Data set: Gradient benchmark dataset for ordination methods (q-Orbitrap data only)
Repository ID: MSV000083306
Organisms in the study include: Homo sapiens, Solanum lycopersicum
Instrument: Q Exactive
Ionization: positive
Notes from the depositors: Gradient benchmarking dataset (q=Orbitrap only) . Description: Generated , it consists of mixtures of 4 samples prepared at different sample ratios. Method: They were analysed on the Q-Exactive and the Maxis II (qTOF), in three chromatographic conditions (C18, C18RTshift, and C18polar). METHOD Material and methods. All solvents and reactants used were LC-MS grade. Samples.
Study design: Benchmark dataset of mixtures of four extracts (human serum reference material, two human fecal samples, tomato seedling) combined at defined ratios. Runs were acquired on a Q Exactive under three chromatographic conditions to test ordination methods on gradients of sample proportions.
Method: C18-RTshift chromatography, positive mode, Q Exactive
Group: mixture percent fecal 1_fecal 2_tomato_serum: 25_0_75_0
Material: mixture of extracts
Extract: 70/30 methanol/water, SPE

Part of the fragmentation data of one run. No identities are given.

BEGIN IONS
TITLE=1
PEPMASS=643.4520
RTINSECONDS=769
430.0897 9
374.0815 7
373.0766 6
372.1015 13
371.1013 10
360.0293 13
359.0283 11
357.0683 6
356.0703 48
355.0697 34
304.0204 6
303.0196 8
301.0596 3
300.0617 22
299.0614 30
298.0824 4
286.0098 22
285.0095 28
284.0318 4
283.0284 5
269.9781 5
268.9774 8
266.9993 4
239.0975 4
238.0800 26
237.0791 46
226.0432 8
225.0426 18
224.0643 9
223.0635 17
167.0554 12
149.0447 4
114.0734 3
92.0561 8
91.0574 100
73.0470 22
END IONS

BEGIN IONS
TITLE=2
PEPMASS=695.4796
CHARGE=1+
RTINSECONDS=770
695.4825 100
589.2575 7
415.2456 33
401.2658 10
351.7431 6
317.2081 15
313.2135 18
293.9092 6
290.2790 6
262.9042 5
216.1526 6
182.0057 5
76.9399 5
END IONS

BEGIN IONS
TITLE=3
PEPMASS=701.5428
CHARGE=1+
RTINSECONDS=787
701.5467 100
683.5312 18
665.6003 19
635.5023 6
589.4808 9
401.3532 18
384.3264 17
245.1508 13
174.9988 6
131.0850 7
117.0693 8
105.1051 5
105.0698 13
102.9328 5
74.9035 5
END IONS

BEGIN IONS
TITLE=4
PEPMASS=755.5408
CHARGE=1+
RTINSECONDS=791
755.5438 46
592.7559 6
435.2690 6
361.1990 11
347.1829 100
319.1853 6
233.2552 6
195.0628 22
193.7845 5
182.0553 32
165.0526 8
139.0361 8
130.0283 5
125.0208 6
122.0335 9
91.9072 6
END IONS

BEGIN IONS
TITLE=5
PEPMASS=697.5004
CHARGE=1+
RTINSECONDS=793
697.5007 100
637.4745 1
629.4742 1
616.0364 1
595.4706 2
441.5294 1
427.2649 1
401.2660 41
335.7772 1
319.2240 11
125.0289 1
125.0214 5
119.0856 3
95.0854 2
END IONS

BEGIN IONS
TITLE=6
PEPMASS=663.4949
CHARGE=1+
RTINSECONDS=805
663.4911 100
607.3900 10
576.4597 12
551.3290 13
495.2646 17
439.2028 14
421.2681 7
403.2573 2
383.1409 8
355.1237 2
334.2352 5
327.0767 14
316.1982 2
308.1068 2
215.8650 2
203.8445 2
128.0317 6
125.1525 2
101.0939 2
79.0544 2
END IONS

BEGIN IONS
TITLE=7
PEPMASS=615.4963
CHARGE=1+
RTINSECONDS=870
615.4945 100
498.3795 4
474.0047 5
359.2560 12
335.2544 9
333.2398 13
302.2664 4
154.1658 3
92.0250 4
81.9009 4
END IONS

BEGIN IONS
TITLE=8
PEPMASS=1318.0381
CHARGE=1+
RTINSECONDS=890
1247.5892 6
695.1450 5
683.5208 100
657.5079 82
401.2662 58
243.2146 5
191.9722 5
145.1060 4
125.0207 9
83.9013 5
END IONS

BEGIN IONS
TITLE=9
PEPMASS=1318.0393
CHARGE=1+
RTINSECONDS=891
1064.5238 8
683.5228 100
657.5067 71
583.1824 8
431.1109 6
401.2672 53
127.8513 6
125.0214 9
71.8906 5
END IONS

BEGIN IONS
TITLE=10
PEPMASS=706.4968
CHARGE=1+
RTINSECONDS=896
663.4536 39
607.3914 55
551.3265 36
542.1021 6
495.2658 100
439.2027 63
384.9374 6
383.1403 49
327.2538 5
327.0774 72
300.7430 5
295.7013 5
141.0975 6
106.9703 4
END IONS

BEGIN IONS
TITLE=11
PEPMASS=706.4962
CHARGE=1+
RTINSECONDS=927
663.4528 47
607.3889 70
566.7121 6
551.3273 66
495.2651 100
492.1395 7
439.2021 63
383.1406 49
351.0758 5
327.0783 60
303.2668 7
120.1350 6
END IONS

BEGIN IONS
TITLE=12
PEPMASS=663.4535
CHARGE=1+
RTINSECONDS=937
663.4467 8
607.3918 49
551.3275 62
495.2663 100
495.2000 9
439.2025 70
383.1398 58
327.0778 96
251.0477 10
234.1003 5
206.1120 4
172.1171 5
END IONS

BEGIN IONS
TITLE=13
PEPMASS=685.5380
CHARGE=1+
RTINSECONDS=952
685.5373 100
477.5735 3
403.2794 4
401.2662 42
155.9013 3
136.8860 2
125.0208 6
114.8422 2
75.8745 2
73.0333 2
END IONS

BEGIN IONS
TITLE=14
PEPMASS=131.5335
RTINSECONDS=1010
116.9717 6
115.9638 24
113.9634 2
97.0093 17
88.0041 100
87.0040 3
78.9988 3
73.0285 4
END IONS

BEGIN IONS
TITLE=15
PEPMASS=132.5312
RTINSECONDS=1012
122.0190 3
118.9673 7
117.9593 25
115.9639 6
112.0178 3
101.0110 3
100.0141 4
98.0071 44
97.0095 7
90.9475 2
90.9031 8
89.0019 100
88.0042 16
79.9965 3
73.0286 3
72.9373 4
END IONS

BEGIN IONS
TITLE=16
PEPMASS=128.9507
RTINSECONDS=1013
123.9655 4
122.0193 3
118.9672 6
111.9682 31
105.9550 3
95.0116 12
94.0120 4
86.0064 100
85.0069 32
77.0012 7
70.9420 2
END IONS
